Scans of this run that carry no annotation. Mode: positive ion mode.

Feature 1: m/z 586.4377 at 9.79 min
138.055 → 2
147.112 → 3
210.759 → 3
226.096 → 4
230.090 → 2
247.097 → 3
250.066 → 2
252.925 → 3
282.837 → 2
306.121 → 12
324.209 → 5
362.184 → 21
363.168 → 2
418.247 → 49
419.248 → 13
455.975 → 2
474.134 → 2
474.308 → 100
474.547 → 2
475.318 → 38
475.988 → 2
476.319 → 6
522.161 → 2
530.373 → 25
531.367 → 8
558.009 → 4
559.004 → 4
586.430 → 11

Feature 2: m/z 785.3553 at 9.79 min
107.047 → 37
108.075 → 11
149.058 → 17
159.081 → 22
163.109 → 30
164.137 → 13
173.097 → 7
205.122 → 9
206.120 → 11
207.124 → 10
217.115 → 7
219.096 → 8
219.172 → 30
257.096 → 8
267.128 → 8
286.154 → 9
315.146 → 7
351.725 → 11
391.257 → 11
392.281 → 7
416.194 → 15
563.163 → 12
563.224 → 100
563.398 → 8
564.219 → 11
565.227 → 12
619.281 → 31
620.283 → 27

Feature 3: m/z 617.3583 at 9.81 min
147.077 → 7
173.118 → 11
203.096 → 9
219.174 → 100
220.181 → 14
245.143 → 17
261.083 → 10
291.102 → 8
305.093 → 16
317.084 → 9
321.112 → 11
332.135 → 9
333.114 → 32
334.111 → 8
335.092 → 8
336.094 → 8
336.118 → 20
349.122 → 7
351.119 → 27
352.141 → 15
353.126 → 8
362.234 → 8
415.967 → 9
424.107 → 7
459.039 → 12
552.260 → 9
577.196 → 8
601.600 → 10

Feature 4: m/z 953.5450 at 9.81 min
107.046 → 18
149.060 → 20
163.111 → 21
205.122 → 8
217.106 → 8
372.182 → 8
415.167 → 28
416.177 → 7
457.201 → 13
471.246 → 32
527.312 → 11
563.043 → 8
563.176 → 9
563.233 → 100
564.225 → 51
566.239 → 8
569.295 → 7
619.292 → 91
620.297 → 17
621.296 → 7
638.200 → 7
675.280 → 7
675.362 → 52
676.356 → 41
677.367 → 14
729.289 → 16
731.420 → 78
732.423 → 35

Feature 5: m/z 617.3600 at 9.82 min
155.059 → 7
161.128 → 5
173.095 → 5
205.120 → 7
209.086 → 5
219.174 → 100
220.178 → 21
259.179 → 8
321.111 → 6
333.116 → 16
335.091 → 9
336.117 → 10
338.115 → 11
351.128 → 14
352.159 → 5
425.342 → 5
433.172 → 10
476.014 → 5
476.268 → 5
477.266 → 6
477.758 → 5
517.175 → 6
533.261 → 7
539.969 → 7
551.304 → 9
558.004 → 8
569.306 → 6
589.338 → 5

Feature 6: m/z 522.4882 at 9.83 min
95.084 → 4
123.113 → 3
126.957 → 3
137.132 → 3
139.146 → 3
154.158 → 3
172.129 → 3
179.181 → 3
186.148 → 3
200.239 → 4
222.223 → 3
225.876 → 3
226.074 → 4
226.249 → 55
227.260 → 4
238.216 → 3
238.253 → 100
238.292 → 3
239.251 → 5
239.291 → 3
240.262 → 3
272.258 → 16
281.232 → 3
284.259 → 48
285.266 → 12
355.141 → 3
476.478 → 4
519.287 → 3

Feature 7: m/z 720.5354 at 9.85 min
219.057 → 10
220.134 → 10
234.160 → 8
242.122 → 13
264.156 → 10
278.143 → 8
281.166 → 12
299.264 → 12
324.142 → 13
327.074 → 23
392.274 → 13
393.279 → 10
452.290 → 24
453.210 → 14
453.244 → 8
455.301 → 9
467.241 → 14
496.290 → 14
548.395 → 13
564.419 → 15
565.434 → 17
579.355 → 9
593.373 → 16
607.701 → 8
608.411 → 40
609.420 → 19
634.429 → 8
720.530 → 100

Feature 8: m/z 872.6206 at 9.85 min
217.101 → 7
219.165 → 4
235.131 → 4
288.162 → 5
305.101 → 4
313.159 → 4
316.145 → 8
323.132 → 4
344.152 → 5
347.121 → 4
362.155 → 5
388.234 → 5
445.316 → 5
578.391 → 5
588.345 → 4
617.879 → 4
644.427 → 4
704.476 → 4
705.060 → 4
760.467 → 5
760.540 → 5
810.464 → 4
810.586 → 9
812.597 → 8
813.604 → 8
814.633 → 4
870.613 → 21
872.625 → 100

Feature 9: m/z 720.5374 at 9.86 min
113.127 → 6
197.078 → 5
234.146 → 5
251.045 → 5
264.115 → 5
278.137 → 10
320.142 → 6
324.142 → 11
325.226 → 5
327.075 → 12
372.248 → 7
390.260 → 8
436.263 → 14
437.264 → 9
452.311 → 17
453.217 → 19
454.275 → 8
478.290 → 5
496.284 → 19
497.286 → 6
564.446 → 7
579.372 → 12
580.368 → 6
593.372 → 11
608.419 → 37
609.408 → 12
610.503 → 5
720.540 → 100

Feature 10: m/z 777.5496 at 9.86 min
157.128 → 11
192.098 → 6
193.084 → 9
203.078 → 7
219.070 → 8
233.122 → 9
239.088 → 12
249.074 → 11
265.069 → 6
267.086 → 40
285.007 → 7
285.107 → 14
314.101 → 6
327.079 → 7
378.266 → 7
379.145 → 8
493.396 → 6
579.363 → 14
595.387 → 8
610.961 → 6
663.411 → 18
665.411 → 8
717.528 → 7
719.514 → 48
720.529 → 21
721.521 → 9
775.523 → 60
777.553 → 100

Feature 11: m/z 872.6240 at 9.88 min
132.116 → 3
133.067 → 3
309.232 → 3
316.149 → 2
323.109 → 3
332.158 → 4
334.158 → 3
362.155 → 13
363.157 → 3
382.168 → 3
382.201 → 4
416.012 → 3
416.215 → 3
574.118 → 3
575.427 → 3
586.328 → 3
588.351 → 3
701.468 → 6
760.815 → 2
763.567 → 3
765.310 → 3
810.578 → 4
812.585 → 4
813.596 → 7
868.855 → 4
870.495 → 3
870.598 → 14
872.621 → 100

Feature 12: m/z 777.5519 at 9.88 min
195.101 → 8
221.079 → 22
223.087 → 6
239.091 → 6
249.061 → 9
265.074 → 11
267.086 → 24
268.060 → 8
285.097 → 6
286.100 → 7
299.056 → 6
324.192 → 7
328.078 → 7
350.125 → 8
394.243 → 6
453.174 → 7
579.365 → 8
605.402 → 7
663.401 → 9
665.408 → 11
665.451 → 8
717.550 → 8
719.528 → 16
720.514 → 23
721.531 → 11
762.882 → 6
775.538 → 27
777.551 → 100

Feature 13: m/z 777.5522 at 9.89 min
135.114 → 9
185.140 → 7
215.142 → 9
221.079 → 20
223.097 → 7
249.073 → 30
259.203 → 7
267.081 → 41
285.085 → 8
299.049 → 7
341.004 → 9
357.062 → 12
455.290 → 8
511.393 → 8
551.377 → 9
559.370 → 7
579.359 → 8
593.371 → 11
594.388 → 14
602.365 → 9
605.410 → 7
665.414 → 15
717.522 → 10
719.516 → 31
720.518 → 20
775.535 → 53
775.827 → 9
777.545 → 100

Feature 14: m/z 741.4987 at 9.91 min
167.050 → 11
214.147 → 14
242.132 → 13
279.156 → 16
301.061 → 9
319.114 → 11
336.165 → 11
370.226 → 11
393.261 → 14
434.172 → 8
499.101 → 8
515.308 → 12
518.267 → 9
545.368 → 12
566.880 → 10
570.386 → 16
577.522 → 14
587.402 → 11
600.547 → 8
623.406 → 12
643.661 → 12
655.462 → 11
684.677 → 7
695.598 → 10
701.440 → 13
739.475 → 8
739.853 → 14
741.497 → 100

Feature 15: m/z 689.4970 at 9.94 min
192.139 → 4
195.062 → 4
207.120 → 3
228.090 → 3
230.061 → 4
241.065 → 3
245.084 → 5
354.222 → 3
356.279 → 4
394.253 → 4
410.223 → 3
417.213 → 4
447.159 → 3
449.248 → 4
465.249 → 10
466.247 → 3
536.743 → 3
547.230 → 3
548.312 → 4
554.369 → 4
554.447 → 8
577.377 → 37
578.386 → 4
579.382 → 5
605.275 → 3
633.430 → 5
649.416 → 4
689.497 → 100

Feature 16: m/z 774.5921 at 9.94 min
126.058 → 16
153.053 → 17
163.109 → 15
173.078 → 15
193.205 → 21
219.176 → 44
220.162 → 19
232.103 → 17
251.128 → 15
285.095 → 15
286.106 → 14
295.192 → 17
355.070 → 15
455.399 → 14
497.351 → 23
511.352 → 100
511.398 → 23
512.362 → 46
519.381 → 18
552.276 → 15
553.403 → 28
555.414 → 22
647.458 → 22
672.285 → 16
717.515 → 16
759.557 → 22
770.563 → 20
774.584 → 72

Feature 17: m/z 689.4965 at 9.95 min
160.005 → 2
161.129 → 1
214.036 → 2
221.069 → 2
222.061 → 1
241.991 → 1
244.109 → 1
253.113 → 2
256.129 → 2
326.194 → 2
347.188 → 2
353.107 → 3
353.153 → 2
382.259 → 2
465.243 → 8
466.236 → 3
554.445 → 2
555.459 → 1
577.369 → 12
578.366 → 4
579.368 → 1
603.887 → 2
614.820 → 1
618.175 → 2
640.264 → 2
686.451 → 3
687.147 → 2
689.496 → 100

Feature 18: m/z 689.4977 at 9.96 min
169.054 → 2
195.071 → 2
197.022 → 2
241.065 → 2
256.118 → 3
304.249 → 2
312.193 → 2
353.124 → 3
369.018 → 2
374.139 → 2
403.238 → 2
421.270 → 3
434.291 → 2
453.185 → 2
465.250 → 10
466.245 → 4
467.262 → 2
484.211 → 2
522.425 → 2
577.376 → 31
578.378 → 12
579.383 → 3
592.378 → 3
615.383 → 2
623.004 → 2
651.417 → 2
661.575 → 2
689.502 → 100

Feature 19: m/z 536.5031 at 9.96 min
95.086 → 3
115.960 → 2
119.959 → 3
138.133 → 2
147.110 → 2
168.991 → 2
187.036 → 2
226.251 → 36
227.254 → 6
252.265 → 100
253.270 → 19
254.274 → 2
256.253 → 2
272.255 → 6
273.259 → 2
282.275 → 6
298.269 → 33
299.269 → 2
299.288 → 2
315.109 → 2
318.792 → 6
363.163 → 2
379.777 → 2
381.796 → 2
408.781 → 3
426.800 → 2
454.786 → 3
534.560 → 3

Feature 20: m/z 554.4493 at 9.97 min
104.987 → 8
117.953 → 5
119.955 → 10
137.133 → 12
189.119 → 10
215.041 → 14
227.255 → 12
355.077 → 11
371.270 → 7
454.058 → 7
469.256 → 10
489.977 → 13
511.391 → 9
550.565 → 5
550.631 → 5
551.241 → 11
551.561 → 6
552.421 → 5
554.447 → 100

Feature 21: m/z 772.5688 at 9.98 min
151.071 → 6
165.082 → 5
203.159 → 5
206.853 → 7
207.136 → 9
208.148 → 6
219.068 → 5
222.158 → 10
235.095 → 6
265.077 → 6
279.158 → 5
293.177 → 6
294.128 → 6
322.212 → 7
335.221 → 56
349.233 → 10
350.192 → 10
368.208 → 6
391.281 → 39
392.284 → 9
425.273 → 5
489.086 → 5
512.348 → 5
519.367 → 19
575.424 → 8
660.448 → 7
769.290 → 5
772.574 → 100

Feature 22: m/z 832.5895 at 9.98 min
138.050 → 14
168.055 → 5
186.067 → 4
204.081 → 4
206.137 → 6
550.329 → 32
551.339 → 7
551.384 → 6
564.362 → 8
566.349 → 3
600.320 → 5
611.466 → 3
629.507 → 4
666.532 → 3
689.446 → 4
714.255 → 3
719.465 → 3
722.509 → 4
748.499 → 3
753.014 → 4
762.542 → 7
773.502 → 3
777.538 → 5
812.106 → 3
829.016 → 4
829.555 → 4
830.137 → 4
832.588 → 100

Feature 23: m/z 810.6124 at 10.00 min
131.032 → 14
138.055 → 74
141.052 → 13
168.065 → 70
169.049 → 21
186.072 → 52
204.083 → 100
205.088 → 22
226.067 → 14
247.152 → 13
285.164 → 13
290.133 → 17
300.123 → 21
306.255 → 14
317.121 → 17
336.148 → 39
337.138 → 14
368.217 → 13
392.205 → 17
401.214 → 13
424.307 → 14
446.236 → 12
550.347 → 12
579.928 → 15
580.478 → 12
691.503 → 14
807.576 → 14
808.595 → 14

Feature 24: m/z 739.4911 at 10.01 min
99.068 → 3
121.095 → 3
164.120 → 2
178.118 → 3
182.035 → 2
197.074 → 3
223.065 → 2
234.136 → 2
257.210 → 3
284.723 → 2
330.245 → 3
352.208 → 3
416.048 → 2
447.313 → 3
448.308 → 2
482.388 → 2
523.405 → 2
547.461 → 2
551.500 → 2
560.244 → 3
569.367 → 3
682.276 → 2
735.403 → 2
736.469 → 3
736.574 → 3
737.274 → 3
737.560 → 3
739.489 → 100

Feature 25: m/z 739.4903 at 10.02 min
105.063 → 2
173.121 → 4
179.065 → 3
193.080 → 3
198.989 → 2
225.157 → 3
255.002 → 3
279.127 → 3
291.158 → 3
355.330 → 2
377.253 → 2
386.015 → 4
391.281 → 2
409.380 → 3
410.277 → 6
454.303 → 2
457.121 → 2
457.258 → 2
457.488 → 3
476.279 → 2
522.393 → 5
545.351 → 2
564.347 → 2
583.289 → 2
680.547 → 3
735.479 → 3
737.452 → 2
739.490 → 100

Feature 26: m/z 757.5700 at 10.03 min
176.988 → 2
190.895 → 2
299.118 → 2
319.914 → 2
354.246 → 2
360.312 → 2
364.171 → 2
388.245 → 2
403.251 → 2
431.246 → 5
432.231 → 7
433.239 → 3
475.285 → 2
507.228 → 2
515.373 → 8
516.322 → 2
516.379 → 2
543.379 → 6
544.375 → 6
545.150 → 2
601.479 → 2
645.380 → 3
645.445 → 23
646.447 → 3
691.516 → 5
692.397 → 2
755.516 → 9
757.565 → 100

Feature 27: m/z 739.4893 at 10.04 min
104.985 → 6
157.118 → 7
166.099 → 6
196.183 → 6
223.137 → 5
237.114 → 5
250.103 → 5
310.091 → 5
327.143 → 7
327.298 → 6
360.283 → 6
363.280 → 5
369.163 → 5
391.251 → 12
393.274 → 5
409.267 → 10
410.267 → 5
419.009 → 4
454.197 → 5
511.163 → 5
521.394 → 8
522.394 → 11
531.981 → 4
550.897 → 6
659.334 → 5
736.472 → 5
737.503 → 8
739.491 → 100

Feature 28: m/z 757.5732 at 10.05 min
131.084 → 2
207.134 → 4
215.193 → 2
431.244 → 9
432.227 → 2
432.255 → 3
433.224 → 4
494.292 → 2
515.348 → 7
515.383 → 9
516.385 → 4
533.336 → 3
543.383 → 3
544.360 → 3
561.355 → 3
561.386 → 3
562.380 → 2
577.042 → 2
645.445 → 20
646.441 → 4
648.091 → 5
673.523 → 3
691.501 → 4
737.473 → 3
754.434 → 2
755.515 → 8
755.991 → 3
757.566 → 100

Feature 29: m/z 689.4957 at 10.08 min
169.044 → 1
173.076 → 1
189.123 → 1
190.925 → 1
193.043 → 1
222.210 → 1
241.069 → 1
326.098 → 1
326.988 → 1
335.107 → 1
353.118 → 1
355.136 → 1
388.299 → 1
393.990 → 1
448.336 → 1
459.316 → 1
465.244 → 17
466.246 → 2
467.257 → 3
523.327 → 1
533.382 → 2
535.286 → 2
577.369 → 39
578.378 → 11
579.386 → 11
580.393 → 3
686.445 → 3
689.496 → 100

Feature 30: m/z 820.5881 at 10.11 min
107.968 → 4
126.056 → 5
138.049 → 3
154.091 → 3
168.070 → 6
177.050 → 2
180.104 → 3
204.083 → 6
211.060 → 2
214.074 → 3
242.096 → 2
244.151 → 3
319.190 → 2
406.226 → 2
414.860 → 2
498.243 → 3
538.330 → 14
539.333 → 3
564.349 → 5
597.072 → 3
660.543 → 2
691.439 → 2
707.474 → 3
765.601 → 2
781.367 → 3
793.533 → 2
817.584 → 3
820.594 → 100

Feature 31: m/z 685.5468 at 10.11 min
125.022 → 10
137.132 → 8
151.094 → 10
157.083 → 9
157.989 → 7
261.184 → 7
265.095 → 7
278.272 → 7
301.017 → 6
343.053 → 12
347.195 → 8
373.185 → 10
373.279 → 98
374.294 → 7
375.272 → 7
403.266 → 7
413.187 → 8
458.305 → 7
465.249 → 7
479.237 → 8
533.401 → 7
537.298 → 7
543.002 → 8
577.355 → 16
579.388 → 8
643.365 → 13
682.970 → 8
685.555 → 100

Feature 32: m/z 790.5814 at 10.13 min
124.116 → 4
219.093 → 4
232.029 → 5
233.080 → 5
261.077 → 4
269.870 → 3
279.088 → 5
280.087 → 4
337.273 → 4
365.218 → 3
377.134 → 4
382.146 → 4
408.224 → 4
436.274 → 4
445.039 → 3
452.352 → 4
524.329 → 4
538.324 → 5
549.397 → 5
557.398 → 3
677.455 → 6
678.464 → 7
752.988 → 3
786.584 → 5
787.044 → 4
787.587 → 6
787.687 → 4
790.584 → 100

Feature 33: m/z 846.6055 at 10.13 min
117.957 → 3
124.085 → 3
124.110 → 2
126.052 → 3
133.020 → 2
138.050 → 9
145.063 → 3
168.066 → 3
204.089 → 3
205.069 → 3
265.253 → 3
269.076 → 2
287.163 → 3
330.217 → 3
346.214 → 3
385.196 → 3
502.307 → 2
532.565 → 2
558.451 → 2
564.348 → 30
565.357 → 9
566.368 → 3
588.399 → 2
621.338 → 3
649.609 → 3
721.503 → 3
787.544 → 2
846.607 → 100

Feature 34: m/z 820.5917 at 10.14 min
98.065 → 2
115.962 → 2
125.124 → 2
126.055 → 5
138.053 → 15
144.054 → 2
144.068 → 3
150.930 → 2
168.063 → 7
169.072 → 2
186.075 → 10
204.088 → 9
204.114 → 2
226.038 → 2
226.073 → 2
352.716 → 2
378.089 → 2
530.226 → 2
538.335 → 14
539.345 → 11
564.348 → 12
565.364 → 4
691.499 → 3
699.297 → 2
777.978 → 2
818.621 → 2
818.894 → 3
820.592 → 100

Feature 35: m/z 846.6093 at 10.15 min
126.052 → 6
166.095 → 6
203.064 → 5
204.085 → 7
221.082 → 6
225.039 → 4
226.051 → 6
339.299 → 6
340.289 → 8
346.797 → 4
510.137 → 4
541.445 → 6
564.353 → 48
587.540 → 6
588.440 → 6
607.036 → 4
630.444 → 5
643.539 → 4
668.586 → 5
691.755 → 7
705.392 → 4
719.350 → 7
779.593 → 6
790.711 → 4
808.342 → 6
843.578 → 9
844.060 → 11
846.604 → 100

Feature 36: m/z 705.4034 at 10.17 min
176.108 → 6
190.119 → 9
217.117 → 5
227.105 → 6
246.121 → 9
249.102 → 6
262.142 → 11
286.141 → 50
287.147 → 9
304.152 → 47
305.156 → 10
322.160 → 27
323.172 → 18
350.155 → 32
351.165 → 7
416.280 → 8
417.279 → 7
434.289 → 31
435.289 → 14
462.282 → 25
463.289 → 9
547.429 → 8
592.415 → 7
607.383 → 6
645.501 → 6
686.140 → 6
703.504 → 28
705.398 → 100

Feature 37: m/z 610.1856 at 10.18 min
147.065 → 14
149.042 → 18
167.051 → 19
168.057 → 7
221.083 → 23
222.083 → 8
225.039 → 7
239.090 → 33
240.095 → 13
266.998 → 29
267.994 → 10
281.050 → 36
282.051 → 8
283.046 → 10
285.008 → 43
286.005 → 5
287.002 → 6
299.064 → 36
326.966 → 8
344.971 → 5
355.068 → 100
356.066 → 17
400.983 → 16
401.982 → 9
402.977 → 6
415.035 → 11
418.994 → 7
420.989 → 6

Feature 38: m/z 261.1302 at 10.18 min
126.960 → 15
163.063 → 8
176.063 → 8
202.866 → 10
230.868 → 14
238.877 → 11
251.899 → 9
259.189 → 5
261.129 → 100

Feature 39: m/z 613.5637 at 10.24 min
117.960 → 10
173.128 → 7
177.016 → 7
194.881 → 6
202.053 → 9
231.076 → 10
239.097 → 6
244.955 → 8
245.125 → 8
251.227 → 5
267.993 → 6
279.166 → 10
281.039 → 12
288.036 → 6
306.038 → 6
347.024 → 5
355.071 → 9
356.079 → 12
357.068 → 6
413.164 → 7
421.159 → 7
457.316 → 8
506.801 → 9
556.913 → 8
572.997 → 5
598.405 → 6
611.396 → 6
613.564 → 100

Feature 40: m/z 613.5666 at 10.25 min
133.973 → 8
168.048 → 7
172.042 → 7
175.014 → 5
177.012 → 6
185.046 → 7
219.166 → 6
221.090 → 15
222.980 → 6
231.075 → 30
232.076 → 7
267.104 → 6
268.995 → 14
270.934 → 6
279.168 → 5
281.292 → 5
288.013 → 7
300.060 → 5
327.336 → 8
353.352 → 9
355.068 → 11
357.068 → 7
421.998 → 6
448.392 → 5
554.452 → 7
564.861 → 5
610.080 → 8
613.565 → 100

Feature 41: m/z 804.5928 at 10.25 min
127.084 → 8
181.112 → 6
199.910 → 9
226.107 → 7
249.107 → 5
311.243 → 10
382.091 → 5
458.910 → 6
492.334 → 7
504.330 → 7
519.258 → 10
549.264 → 8
561.039 → 6
604.443 → 8
619.472 → 5
624.113 → 7
639.272 → 5
639.501 → 5
670.589 → 5
691.443 → 8
704.985 → 5
706.532 → 5
739.449 → 5
747.604 → 8
759.681 → 5
789.234 → 9
802.587 → 7
804.597 → 100

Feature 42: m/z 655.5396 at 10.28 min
111.080 → 3
113.145 → 4
139.093 → 2
147.077 → 3
161.067 → 3
227.010 → 3
271.136 → 3
283.010 → 3
319.235 → 3
341.174 → 3
371.037 → 2
373.281 → 59
374.286 → 11
376.416 → 2
377.296 → 3
433.000 → 2
438.230 → 3
503.212 → 3
506.973 → 3
542.440 → 3
612.488 → 2
614.955 → 3
615.294 → 2
627.670 → 2
636.592 → 3
651.758 → 2
653.631 → 3
655.538 → 100

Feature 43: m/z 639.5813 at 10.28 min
116.071 → 7
229.041 → 6
230.979 → 5
243.991 → 5
280.161 → 7
323.263 → 5
333.283 → 6
338.106 → 6
352.290 → 6
353.355 → 5
357.237 → 5
359.277 → 6
369.304 → 6
381.039 → 5
392.981 → 6
414.033 → 4
432.208 → 4
441.281 → 6
468.511 → 5
471.435 → 5
473.254 → 6
500.472 → 5
511.149 → 4
563.354 → 8
573.380 → 4
592.979 → 5
637.377 → 4
639.574 → 100

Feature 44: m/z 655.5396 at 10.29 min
185.883 → 4
189.048 → 2
204.875 → 4
214.985 → 2
223.090 → 3
227.954 → 3
237.224 → 3
258.101 → 2
258.124 → 2
266.037 → 2
328.177 → 3
369.312 → 2
373.283 → 63
374.291 → 20
389.249 → 2
395.138 → 2
398.826 → 2
400.343 → 2
421.051 → 2
423.084 → 4
429.974 → 3
488.166 → 2
504.182 → 2
545.146 → 2
571.965 → 2
588.174 → 2
643.804 → 3
655.539 → 100

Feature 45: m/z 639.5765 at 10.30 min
142.056 → 13
149.053 → 11
167.991 → 7
219.024 → 6
281.092 → 8
292.957 → 12
311.317 → 6
332.289 → 7
335.165 → 9
341.289 → 9
342.277 → 7
347.002 → 7
351.314 → 7
353.323 → 7
355.233 → 10
369.401 → 8
407.193 → 8
446.168 → 7
469.217 → 8
516.921 → 11
529.001 → 7
557.951 → 6
580.345 → 11
593.630 → 7
598.527 → 7
636.801 → 7
637.297 → 6
639.581 → 100

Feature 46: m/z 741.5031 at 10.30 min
157.989 → 45
163.026 → 26
219.175 → 29
227.094 → 27
241.193 → 24
247.035 → 32
267.166 → 24
285.126 → 41
297.069 → 40
358.779 → 24
362.209 → 24
370.131 → 27
370.269 → 24
373.294 → 25
397.935 → 32
475.000 → 35
478.301 → 30
480.214 → 29
491.300 → 30
614.331 → 25
655.532 → 33
661.121 → 39
680.437 → 32
682.241 → 27
683.391 → 26
737.520 → 30
739.498 → 100
739.820 → 27

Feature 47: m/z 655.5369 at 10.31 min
156.954 → 3
191.029 → 4
209.037 → 4
233.272 → 4
299.070 → 7
366.130 → 2
373.282 → 55
374.291 → 14
375.290 → 3
486.991 → 4
490.053 → 5
493.044 → 5
508.587 → 3
510.044 → 3
521.374 → 3
556.898 → 4
570.982 → 4
587.269 → 4
587.466 → 4
589.472 → 3
613.994 → 4
614.963 → 4
621.009 → 2
635.405 → 5
653.267 → 4
655.535 → 100

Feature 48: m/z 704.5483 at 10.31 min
122.931 → 14
190.186 → 12
201.124 → 13
221.186 → 11
226.942 → 16
245.114 → 30
258.151 → 11
260.946 → 12
286.138 → 26
287.137 → 12
304.152 → 29
322.167 → 31
332.144 → 12
350.161 → 18
351.153 → 25
352.162 → 17
416.283 → 17
461.262 → 13
462.290 → 15
463.293 → 13
495.267 → 56
551.330 → 100
607.387 → 88
645.021 → 12
646.429 → 14
663.456 → 82
667.571 → 18
701.436 → 16

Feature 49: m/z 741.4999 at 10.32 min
154.998 → 16
157.119 → 17
163.105 → 22
188.999 → 14
205.124 → 15
219.178 → 37
220.175 → 26
223.919 → 18
228.145 → 17
242.132 → 19
243.050 → 20
281.167 → 18
290.141 → 19
301.000 → 13
323.007 → 13
408.314 → 14
409.305 → 19
414.965 → 14
485.176 → 20
511.157 → 13
608.254 → 14
620.407 → 14
685.462 → 36
698.463 → 15
721.309 → 14
739.494 → 31
739.540 → 25
741.509 → 100

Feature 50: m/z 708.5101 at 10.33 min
167.993 → 2
233.109 → 2
306.142 → 1
363.173 → 2
383.146 → 3
439.201 → 18
440.205 → 8
495.200 → 2
495.264 → 90
496.271 → 28
497.285 → 5
497.367 → 2
551.328 → 86
551.407 → 3
551.532 → 2
552.331 → 38
553.336 → 6
607.390 → 100
607.620 → 2
608.395 → 37
609.398 → 10
663.452 → 49
664.453 → 24
665.468 → 7
669.487 → 1
705.403 → 3
706.400 → 3
708.506 → 2

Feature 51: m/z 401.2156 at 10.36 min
115.963 → 7
116.961 → 7
117.972 → 6
133.098 → 6
148.118 → 7
230.969 → 6
248.088 → 10
248.979 → 8
251.086 → 4
262.058 → 4
266.088 → 7
276.092 → 7
291.925 → 7
297.103 → 6
311.030 → 8
312.024 → 5
325.148 → 7
326.140 → 6
345.156 → 8
345.658 → 8
352.676 → 100
353.177 → 54
353.679 → 70
354.168 → 19
354.669 → 5
355.177 → 5
373.684 → 6
396.139 → 5

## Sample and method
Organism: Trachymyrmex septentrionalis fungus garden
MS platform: maXis
This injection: latitude and longitude as deposited: 34.92 N, 79.35 W; method: reverse phase C18, ESI positive, maXis Q-TOF; extract: dichloromethane-methanol 2:1; material: fungus garden
Study: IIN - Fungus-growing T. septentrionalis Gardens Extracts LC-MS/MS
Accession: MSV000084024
